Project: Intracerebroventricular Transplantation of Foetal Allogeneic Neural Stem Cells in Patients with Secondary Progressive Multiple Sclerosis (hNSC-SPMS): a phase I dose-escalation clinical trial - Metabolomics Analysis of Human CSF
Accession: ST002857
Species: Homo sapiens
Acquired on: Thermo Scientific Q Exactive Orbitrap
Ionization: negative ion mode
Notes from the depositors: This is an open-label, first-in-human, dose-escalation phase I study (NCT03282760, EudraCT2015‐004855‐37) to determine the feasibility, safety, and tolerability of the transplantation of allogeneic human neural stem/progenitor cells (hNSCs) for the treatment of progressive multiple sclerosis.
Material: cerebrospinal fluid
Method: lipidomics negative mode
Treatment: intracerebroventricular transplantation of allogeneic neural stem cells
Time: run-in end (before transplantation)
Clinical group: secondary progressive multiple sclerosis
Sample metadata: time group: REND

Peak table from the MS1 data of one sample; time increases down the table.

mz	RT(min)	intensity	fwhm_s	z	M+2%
455.0487	2.21	3.0e4	5	-	-
388.0608	2.21	2.9e4	3	-	-
294.1827	2.21	2.8e4	4	-	-
164.0707	2.21	2.6e4	10	-	-
378.0041	2.21	2.5e4	7	-	-
168.0434	2.21	2.4e4	4	-	-
140.0706	2.22	9.8e4	42	-	-
321.0624	2.22	8.1e4	4	-	-
221.0488	2.22	8.0e4	3	-	-
377.0392	2.22	4.5e4	4	-	-
192.9806	2.22	3.6e4	5	-	-
225.3770	2.22	3.6e4	5	-	-
506.0149	2.22	3.2e4	4	-	-
501.0695	2.22	3.2e4	7	-	-
265.1557	2.22	3.0e4	7	-	-
519.1027	2.22	2.7e4	4	-	-
151.9873	2.22	2.6e4	12	-	-
500.0729	2.22	2.5e4	4	-	-
455.0706	2.22	2.3e4	4	-	-
305.0315	2.22	2.1e4	4	-	-
205.1089	2.22	1.9e4	15	-	-
506.0517	2.22	1.8e4	5	-	-
198.1241	2.22	1.6e4	46	-	-
146.9649	2.23	7.1e4	83	-	-
271.0131	2.23	2.8e4	10	-	-
524.1123	2.23	2.6e4	7	-	-
388.2834	2.23	2.5e4	6	-	-
389.2907	2.23	2.3e4	7	-	-
214.1890	2.23	2.1e4	21	-	-
168.0018	2.23	1.3e4	9	-	-
297.2436	2.24	8.5e4	30	-	-
202.0290	2.24	6.5e4	19	-	-
203.0291	2.24	4.8e4	7	-	-
463.0958	2.24	4.5e4	3	-	-
595.1010	2.24	4.2e4	14	-	-
242.2206	2.24	3.3e4	16	-	-
209.0929	2.24	2.3e4	8	-	-
148.9577	2.24	1.6e4	3	-	-
255.1963	2.25	2.9e4	56	-	-
305.2158	2.25	2.2e4	8	-	-
223.1447	2.25	8.5e4	105	-	-
279.2332	2.25	3.8e4	4	-	-
165.1020	2.25	2.5e4	8	-	-
202.0980	2.25	2.4e4	10	-	-
206.0929	2.25	2.4e4	12	-	-
373.0995	2.26	1.1e5	7	1	-
181.0975	2.26	8.0e4	117	-	-
433.0301	2.26	3.1e4	9	-	-
241.1559	2.27	2.5e4	6	-	-
341.2696	2.27	2.5e4	2	-	-
365.0314	2.27	2.0e4	5	-	-
203.0929	2.27	1.4e4	3	-	-
228.1237	2.27	2.6e4	8	-	-
192.1021	2.27	2.1e4	4	-	-
472.0658	2.27	2.0e4	4	-	-
225.1855	2.27	1.6e4	3	-	-
221.1543	2.27	1.5e4	2	-	-
467.2871	2.28	2.5e4	4	-	-
166.9928	2.28	2.1e4	10	-	-
144.0654	2.28	1.3e4	3	-	-
493.0700	2.29	6.4e4	3	-	-
526.0906	2.29	3.0e4	8	-	-
333.2282	2.29	2.7e4	4	-	-
147.0552	2.29	2.1e4	6	-	-
131.0603	2.29	1.8e4	4	-	-
281.1512	2.29	1.7e4	2	-	-
239.1400	2.30	2.8e4	8	-	-
212.1036	2.30	2.1e4	10	-	-
205.1087	2.30	1.4e4	3	-	-
253.1556	2.31	2.2e4	10	-	-
135.0551	2.31	2.0e4	17	-	-
182.1179	2.31	1.8e4	3	-	-
239.4452	2.31	8.8e4	10	-	-
388.2718	2.31	7.3e4	9	-	-
207.0873	2.31	5.4e4	7	-	-
147.0292	2.31	4.9e4	4	-	-
280.9820	2.31	4.1e4	8	-	-
433.1025	2.31	2.8e4	10	-	-
224.6716	2.31	2.2e4	4	-	-
136.9720	2.31	2.0e4	2	-	-
237.0437	2.31	1.9e4	5	-	-
247.0311	2.32	9.3e4	4	-	-
152.9671	2.32	8.4e4	6	-	-
225.0615	2.32	7.8e4	6	-	-
425.0701	2.32	6.5e4	12	-	-
169.0336	2.32	4.9e4	4	-	-
504.0358	2.32	4.6e4	3	-	-
211.0459	2.32	4.4e4	6	-	-
223.6770	2.32	3.8e4	4	-	-
153.0021	2.32	3.6e4	6	-	-
168.0188	2.32	2.9e4	4	-	-
195.0145	2.32	2.8e4	6	-	-
158.0812	2.32	2.5e4	35	-	-
506.0520	2.32	2.5e4	5	-	-
1357.2490	2.32	2.2e4	4	-	-
193.0350	2.33	6.2e4	4	-	-
179.0193	2.33	4.5e4	4	-	-
133.9847	2.33	4.3e4	6	-	-
210.1130	2.33	2.7e4	8	-	-
156.9799	2.33	1.8e4	4	-	-
228.1600	2.34	7.0e4	53	-	-
579.0701	2.34	6.6e4	4	-	-
602.0877	2.34	5.6e4	3	-	-
575.0700	2.34	5.4e4	5	-	-
577.0675	2.34	4.8e4	5	-	-
434.3204	2.34	4.5e4	14	-	-
171.1129	2.34	4.2e4	7	-	-
213.0252	2.34	2.5e4	8	-	-
202.1078	2.34	1.9e4	5	-	-
171.0191	2.34	1.7e4	4	-	-
152.9845	2.34	1.6e4	5	-	-
419.0504	2.35	1.0e5	5	-	-
376.0420	2.35	9.0e4	15	-	-
531.0460	2.35	8.8e4	3	-	-
148.0757	2.35	7.5e4	78	-	-
457.0642	2.35	7.4e4	7	-	-
510.0641	2.35	7.4e4	3	-	-
507.0306	2.35	7.3e4	8	-	-
463.3280	2.35	6.5e4	3	-	-
244.9974	2.35	6.2e4	6	-	-
208.9756	2.35	5.8e4	8	-	-
359.0476	2.35	5.4e4	8	-	-
581.0490	2.35	5.2e4	8	-	-
197.1290	2.35	5.2e4	9	-	-
347.0115	2.35	4.6e4	5	-	-
232.9243	2.35	4.5e4	3	-	-
437.0252	2.35	4.4e4	7	-	-
506.0152	2.35	4.2e4	7	-	-
180.1021	2.35	4.1e4	11	-	-
479.1085	2.35	4.0e4	6	-	-
576.0706	2.35	3.9e4	4	-	-
305.9640	2.35	3.8e4	4	-	-
655.0679	2.35	3.3e4	7	-	-
266.9627	2.35	3.0e4	6	-	-
477.0925	2.35	3.0e4	5	-	-
377.9858	2.35	2.9e4	11	-	-
505.0178	2.35	2.8e4	5	-	-
358.9937	2.35	2.8e4	17	-	-
388.8626	2.35	2.8e4	3	-	-
223.1229	2.35	2.8e4	4	-	-
453.0913	2.35	2.6e4	4	-	-
507.0141	2.35	2.4e4	3	-	-
418.9587	2.35	2.3e4	3	-	-
227.9862	2.35	2.0e4	3	-	-
239.2013	2.35	2.0e4	5	-	-
218.9987	2.35	1.8e4	4	-	-
179.1181	2.35	1.5e4	5	-	-
743.1395	2.37	1.1e5	7	1	-
429.0464	2.37	1.0e5	6	1	-
471.0658	2.37	9.7e4	4	1	30
226.9866	2.37	8.3e4	11	-	-
397.2448	2.37	5.7e4	5	-	-
507.1391	2.37	5.4e4	6	-	-
493.1244	2.37	3.7e4	6	-	-
345.0338	2.37	3.6e4	11	-	-
746.1377	2.37	3.5e4	5	-	-
274.9717	2.37	3.3e4	3	-	-
597.0805	2.37	3.2e4	6	-	-
216.1235	2.37	3.0e4	7	-	-
488.1085	2.37	2.9e4	9	-	-
323.2203	2.37	2.6e4	3	-	-
194.1178	2.37	2.4e4	4	-	-
302.0227	2.37	1.8e4	7	-	-
173.0711	2.37	1.6e4	3	-	-
140.0706	2.37	1.0e5	11	-	-
137.0709	2.37	9.9e4	57	-	-
150.0662	2.37	9.5e4	5	-	-
375.0247	2.37	6.0e4	8	-	-
226.1442	2.37	4.8e4	17	-	-
287.0447	2.37	3.8e4	7	-	-
170.0814	2.37	3.6e4	6	-	-
473.1093	2.37	3.4e4	10	-	-
255.6585	2.37	3.2e4	4	-	-
154.9463	2.37	2.9e4	11	-	-
167.0897	2.37	2.7e4	58	-	-
389.2707	2.37	2.6e4	4	-	-
194.0929	2.37	2.5e4	4	-	-
270.1816	2.37	2.4e4	2	-	-
231.1346	2.37	2.2e4	7	-	-
144.1019	2.37	2.1e4	6	-	-
246.1247	2.37	1.9e4	3	-	-
250.1193	2.37	1.9e4	7	-	-
244.1554	2.37	1.8e4	4	-	-
655.4216	2.38	7.7e4	3	1	-
388.2830	2.38	6.1e4	4	-	-
148.8203	2.38	4.1e4	2	-	-
283.9946	2.38	3.7e4	17	-	-
299.0073	2.38	3.3e4	4	-	-
147.0552	2.40	2.3e4	8	-	-
174.1127	2.40	1.8e4	6	-	-
135.0471	2.42	8.7e4	6	-	-
203.0291	2.42	4.7e4	8	-	-
284.9915	2.42	3.1e4	13	-	-
183.1022	2.42	1.9e4	6	-	-
223.6765	2.42	9.3e4	4	-	-
299.0509	2.42	9.0e4	6	-	-
467.2866	2.42	4.3e4	9	-	-
159.9447	2.42	4.3e4	4	-	-
316.0580	2.42	4.1e4	3	-	-
429.0193	2.42	3.7e4	4	-	-
